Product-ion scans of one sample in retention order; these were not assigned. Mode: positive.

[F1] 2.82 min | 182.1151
DOMINANT (above 50% of base peak): 163.133 | MINOR (5-20%): 107.071 / 164.135 / 141.959 / 101.095 | TRACE (below 5%): 180.078 / 165.094 / 145.014 / 123.080 / 159.068 / 132.063 / 146.881 / 153.070 / 150.043 / 125.060 / 128.066 / 154.078 / 100.987 / 109.943 / 131.042 / 137.096 / 140.042 / 165.136 / 110.038 / 112.992 / 123.007 / 162.102 / 108.021

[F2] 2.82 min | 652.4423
DOMINANT (above 50% of base peak): 337.103 / 635.385 | MAJOR (20-50%): 636.391 / 635.432 / 309.186 / 488.193 / 286.138 / 637.384 / 223.095 / 313.104 / 337.182 | MINOR (5-20%): 177.116 / 249.092 / 285.143 / 365.126 / 241.040 / 326.222 / 493.954 / 131.071 / 267.113 / 393.187 / 195.158 / 197.118 / 221.136 / 237.117 / 344.195 / 391.127 / 532.028

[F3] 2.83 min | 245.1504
DOMINANT (above 50% of base peak): 171.101 / 125.095 / 227.128 / 189.113 | MAJOR (20-50%): 219.090 / 201.086 / 143.109 | MINOR (5-20%): 181.122 / 211.135 / 237.099 / 175.065 / 187.006 / 226.063 / 119.059 / 167.108 / 214.084 / 225.056 / 139.122 / 191.107 / 227.059 / 238.095 / 135.078 / 140.983 / 215.125 / 220.102 / 227.101 / 91.052 / 203.106

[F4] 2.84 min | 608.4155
DOMINANT (above 50% of base peak): 591.360 / 267.157 | MAJOR (20-50%): 592.360 / 133.085 / 365.133 / 593.361 / 268.160 | MINOR (5-20%): 265.142 / 441.268 / 605.203 / 354.219 / 221.140 / 363.226 / 385.146 / 422.178 / 605.984 / 157.104 / 195.119 / 330.101 / 475.147 / 526.895 / 284.204 / 285.083 / 404.371 / 448.176 / 477.138 / 262.117 / 283.142

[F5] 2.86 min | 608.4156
DOMINANT (above 50% of base peak): 267.157 / 591.357 | MAJOR (20-50%): 592.366 / 221.142 | MINOR (5-20%): 365.129 / 268.158 / 503.310 / 366.135 / 353.214 / 133.084 / 309.189 / 367.216 / 547.336 / 177.109 / 327.163 / 189.109 / 321.098 / 186.121 / 219.125 / 372.230 / 212.089 / 221.112 / 351.135 / 605.989 / 219.024 / 307.139 / 439.210 / 479.159

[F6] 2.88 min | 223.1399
DOMINANT (above 50% of base peak): 163.129 / 214.120 / 219.089 | MAJOR (20-50%): 131.060 / 211.209 / 152.024 / 214.086 / 149.096 / 142.061 / 208.142 / 115.111 / 125.062 / 175.066 / 119.050 / 188.030 / 189.089 / 200.107 / 203.103 / 131.108 / 160.076 / 181.124 / 204.098 / 116.073 / 137.061 / 149.051 / 151.111 / 178.089 / 133.059

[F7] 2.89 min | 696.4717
DOMINANT (above 50% of base peak): 679.408 / 680.419 | MAJOR (20-50%): 177.114 / 151.040 / 379.172 / 369.230 / 214.117 / 258.099 / 288.109 / 218.083 / 431.659 / 573.664 / 612.392 / 680.085 / 323.187 / 406.136 / 519.664 / 381.200 / 129.105 / 296.036 / 304.070 / 397.186 / 197.084 / 291.188 / 324.028 / 345.173 / 459.327 / 684.251

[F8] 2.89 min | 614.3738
DOMINANT (above 50% of base peak): 369.228 / 368.207 / 227.068 / 401.214 / 533.271 / 427.740 / 433.172 / 534.230 / 383.151 / 566.051 / 232.071 / 245.070 / 500.597 / 186.107 / 204.078 / 324.103 / 345.672 / 582.829 / 611.301 / 249.113 / 281.112 / 305.195 / 366.184 / 453.163 / 98.973 / 229.926 / 309.111 / 137.064

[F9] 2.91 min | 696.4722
DOMINANT (above 50% of base peak): 679.409 | MAJOR (20-50%): 680.415 / 177.112 / 133.088 / 351.180 / 469.107 / 233.138 / 383.203 / 635.378 / 585.857 / 275.074 / 681.403 / 186.085 / 406.172 / 503.537 / 604.169 | MINOR (5-20%): 463.102 / 545.192 / 693.410 / 320.131 / 493.218 / 131.069 / 241.070 / 337.153 / 413.206 / 667.422 / 192.142 / 324.712

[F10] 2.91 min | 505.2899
DOMINANT (above 50% of base peak): 211.170 | MAJOR (20-50%): 193.159 / 135.117 | MINOR (5-20%): 212.171 / 373.223 / 175.147 / 109.101 / 374.232 / 267.160 / 119.084 / 137.094 / 133.100 / 136.119 / 307.150 | TRACE (below 5%): 291.117 / 213.175 / 190.220 / 95.094 / 209.085 / 471.189 / 110.107 / 155.106 / 173.059 / 459.297 / 137.063 / 165.131 / 272.108 / 438.094

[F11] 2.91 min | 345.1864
DOMINANT (above 50% of base peak): 185.114 / 163.075 / 105.035 | MAJOR (20-50%): 137.059 | MINOR (5-20%): 133.064 / 164.077 / 186.118 / 181.051 / 263.107 / 106.040 / 182.053 / 295.136 / 325.092 / 327.079 / 343.167 / 125.093 / 145.065 / 311.183 / 198.068 / 252.122 / 122.034 / 254.112 / 131.069 / 151.076 / 153.060 / 153.080 / 226.083 / 275.173

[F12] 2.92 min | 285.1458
DOMINANT (above 50% of base peak): 277.121 / 283.118 / 247.087 / 167.147 / 183.104 / 224.081 / 131.073 / 219.094 / 246.079 / 267.048 | MAJOR (20-50%): 152.044 / 173.073 / 177.164 / 201.065 / 219.047 / 227.166 / 250.109 / 135.086 / 269.134 / 270.078 / 283.146 / 105.069 / 117.088 / 158.122 / 163.032 / 251.126 / 265.147 / 209.118

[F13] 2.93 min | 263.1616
DOMINANT (above 50% of base peak): 227.128 / 245.139 / 125.095 | MAJOR (20-50%): 171.101 / 189.113 / 228.132 / 227.165 / 209.153 / 173.061 / 205.087 / 107.085 | MINOR (5-20%): 115.054 / 153.089 / 190.116 / 218.082 / 203.066 / 210.155 / 246.144 / 244.954 / 261.125 / 156.066 / 202.061 / 132.063 / 94.069 / 111.050 / 228.165 / 91.054 / 117.072

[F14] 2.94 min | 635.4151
DOMINANT (above 50% of base peak): 133.086 / 177.112 | MAJOR (20-50%): 221.140 / 265.162 / 365.135 | MINOR (5-20%): 547.337 / 309.191 / 223.142 / 591.359 / 397.240 / 337.106 / 175.097 / 131.068 / 441.279 / 585.318 / 353.215 / 267.154 / 305.136 / 415.252 / 291.123 / 327.212 / 323.149 / 321.123 / 245.069 / 338.105 / 393.195 / 590.844 / 135.078

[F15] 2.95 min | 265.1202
DOMINANT (above 50% of base peak): 205.085 / 217.084 / 190.062 / 245.137 | MAJOR (20-50%): 209.115 / 173.058 / 125.093 / 227.129 / 263.082 / 119.085 / 189.111 / 207.106 / 203.071 / 174.063 / 145.065 / 185.057 / 171.106 / 191.036 / 149.102 / 206.089 / 202.078 / 235.096 / 115.054 / 128.956 / 193.083 / 127.055 / 167.077 / 249.118

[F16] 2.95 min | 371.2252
DOMINANT (above 50% of base peak): 133.101 / 191.143 | MAJOR (20-50%): 137.095 / 209.155 / 192.144 | MINOR (5-20%): 121.101 / 135.082 / 185.115 / 115.054 / 369.223 / 117.071 / 355.167 / 134.102 / 109.106 / 149.131 / 173.133 / 274.191 / 371.222 / 200.088 / 219.180 / 122.072 / 107.090 / 156.026 / 148.091 / 191.038 / 143.094 / 165.126 / 169.088

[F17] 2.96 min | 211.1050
DOMINANT (above 50% of base peak): 177.054 / 149.059 | MAJOR (20-50%): 209.080 / 145.030 | MINOR (5-20%): 163.078 / 191.069 / 121.064 / 119.047 / 178.056 / 135.116 / 105.032 / 193.080 / 164.043 / 167.112 / 181.086 / 103.056 / 193.160 / 153.087 / 166.036 / 123.042 / 179.063 / 146.029 / 149.138 / 196.014 / 109.027 / 110.034 / 136.120 / 152.115

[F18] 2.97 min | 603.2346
DOMINANT (above 50% of base peak): 415.163 / 245.071 / 227.058 / 331.114 | MAJOR (20-50%): 181.048 / 209.047 / 263.077 / 247.087 / 319.086 / 600.292 / 291.118 / 201.127 / 433.182 | MINOR (5-20%): 265.111 / 416.178 / 106.044 / 202.064 / 223.109 / 361.119 / 235.096 / 209.125 / 289.146 / 351.147 / 541.300 / 595.987 / 191.036 / 167.077 / 226.053

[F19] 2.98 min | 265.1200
DOMINANT (above 50% of base peak): 205.086 / 173.060 | MAJOR (20-50%): 217.087 / 145.065 / 209.119 / 190.063 / 147.047 / 206.090 / 203.069 / 115.056 | MINOR (5-20%): 132.058 / 102.047 / 195.096 / 231.139 / 128.060 / 263.080 / 155.059 / 235.098 / 175.037 / 158.069 / 214.114 / 245.069 / 101.055 / 107.086 / 113.005 / 263.238 / 109.100 / 131.085

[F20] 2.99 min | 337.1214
DOMINANT (above 50% of base peak): 335.183 / 103.056 | MAJOR (20-50%): 137.065 / 155.037 / 111.073 / 141.051 / 147.076 / 137.021 / 206.092 / 99.044 / 127.111 / 133.064 / 137.096 / 269.112 / 272.876 / 328.279 / 102.067 / 133.089 / 169.053 / 221.059 / 299.102 / 115.056 / 131.068 / 231.136 / 240.096 / 245.144 / 276.210 / 295.164

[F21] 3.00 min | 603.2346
DOMINANT (above 50% of base peak): 415.163 / 245.070 | MAJOR (20-50%): 227.059 / 263.082 / 416.170 / 401.157 / 343.108 / 265.108 / 365.139 | MINOR (5-20%): 265.138 / 235.090 / 393.131 / 205.086 / 209.049 / 337.108 / 417.180 / 519.179 / 601.304 / 600.316 / 109.017 / 553.548 / 268.109 / 174.068 / 218.088 / 227.023 / 307.091 / 369.121 / 433.168

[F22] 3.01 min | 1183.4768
DOMINANT (above 50% of base peak): 603.205 | MAJOR (20-50%): 604.208 | MINOR (5-20%): 599.276 / 606.223 / 441.155 / 411.164 / 604.795 / 874.959 / 395.219 / 192.081 / 199.060 / 247.115 / 263.080 / 516.139 / 536.896 / 264.168 / 449.094 / 692.200 / 721.809 / 886.234 / 995.322 / 998.279 / 216.100 / 297.111 / 330.115 / 396.244 / 442.157 / 529.175

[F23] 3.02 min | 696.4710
DOMINANT (above 50% of base peak): 679.412 | MAJOR (20-50%): 680.417 / 133.085 / 177.112 | MINOR (5-20%): 265.167 / 353.219 / 309.196 / 681.423 / 397.235 / 134.091 / 508.161 / 178.110 / 221.143 / 395.194 / 351.186 / 409.247 / 255.054 / 243.146 / 441.276 / 523.068 / 575.632 / 486.306 / 509.198 / 220.132 / 239.077 / 312.697 / 365.142 / 556.574

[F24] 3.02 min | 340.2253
DOMINANT (above 50% of base peak): 163.075 | MAJOR (20-50%): 338.107 / 177.112 / 133.085 / 105.032 / 199.121 / 243.153 | MINOR (5-20%): 221.138 / 155.100 / 102.067 / 318.205 / 168.115 / 124.079 / 337.104 / 283.171 / 146.094 / 219.121 / 103.074 / 190.125 / 123.122 / 322.251 / 111.071 / 151.098 / 328.232 / 143.082 / 245.069 / 322.205 / 329.195

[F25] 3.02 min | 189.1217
DOMINANT (above 50% of base peak): 125.097 / 171.102 | MAJOR (20-50%): 97.101 | MINOR (5-20%): 107.084 / 91.056 / 167.981 / 133.100 / 126.097 / 135.080 / 173.096 / 141.131 / 181.011 / 93.067 / 101.059 / 105.067 / 117.067 / 172.106 / 187.107 / 111.086 / 147.043 / 168.092 / 174.139 / 111.029 / 115.054 / 126.044 / 127.101 / 144.104 / 145.072

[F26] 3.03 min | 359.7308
DOMINANT (above 50% of base peak): 163.075 | MAJOR (20-50%): 351.198 / 105.034 / 340.203 | MINOR (5-20%): 164.077 / 251.082 / 351.695 / 276.154 / 340.709 / 133.085 / 254.138 / 199.127 / 232.129 / 243.144 / 343.153 / 348.720 / 221.139 / 267.113 / 349.226 / 225.094 / 237.068 / 357.201 / 287.167 / 174.073 / 177.113 / 261.116 / 349.723 / 149.138

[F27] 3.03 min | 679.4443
DOMINANT (above 50% of base peak): 365.134 / 337.101 | MAJOR (20-50%): 307.151 / 366.136 / 245.067 | MINOR (5-20%): 133.086 / 419.150 / 395.201 / 369.165 / 390.219 / 416.239 / 524.488 / 143.089 / 361.141 / 561.646 / 175.106 / 635.374 / 677.000 / 132.084 / 174.110 / 215.041 / 223.008 / 309.164 / 343.112 / 358.189 / 457.157 / 459.289 / 675.697

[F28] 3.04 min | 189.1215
DOMINANT (above 50% of base peak): 125.097 | MAJOR (20-50%): 171.103 / 107.085 / 97.100 | MINOR (5-20%): 126.100 / 153.090 / 135.079 / 143.105 / 119.087 / 98.101 / 168.087 / 185.057 / 138.052 / 140.047 / 187.113 / 91.059 / 113.035 / 115.071 / 122.914 / 126.044 / 133.102 / 147.980 / 159.091 | TRACE (below 5%): 145.068 / 108.088 / 121.971 / 122.048 / 172.105

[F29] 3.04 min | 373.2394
DOMINANT (above 50% of base peak): 211.169 | MAJOR (20-50%): 193.161 / 135.118 | MINOR (5-20%): 175.149 / 109.102 / 194.161 / 133.088 / 212.172 / 119.085 / 107.084 / 177.113 / 137.098 / 191.145 / 176.150 / 123.082 / 371.155 / 110.103 / 166.088 / 95.085 / 209.152 | TRACE (below 5%): 155.103 / 221.133 / 261.037 / 353.086 / 188.097 / 212.103 / 241.126 / 340.212

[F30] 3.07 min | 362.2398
DOMINANT (above 50% of base peak): 163.076 / 177.112 / 133.085 | MAJOR (20-50%): 221.138 / 199.125 / 105.032 / 155.097 / 243.152 | MINOR (5-20%): 164.079 / 326.232 / 124.080 / 344.157 / 343.151 / 287.180 / 309.200 / 167.071 / 223.148 / 265.161 / 134.089 / 318.198 / 248.139 / 175.092 / 353.212 / 237.129 / 239.144 / 251.200 / 280.219 / 308.227

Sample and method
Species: Homo sapiens
Instrument: maXis
Material: skin swab
Data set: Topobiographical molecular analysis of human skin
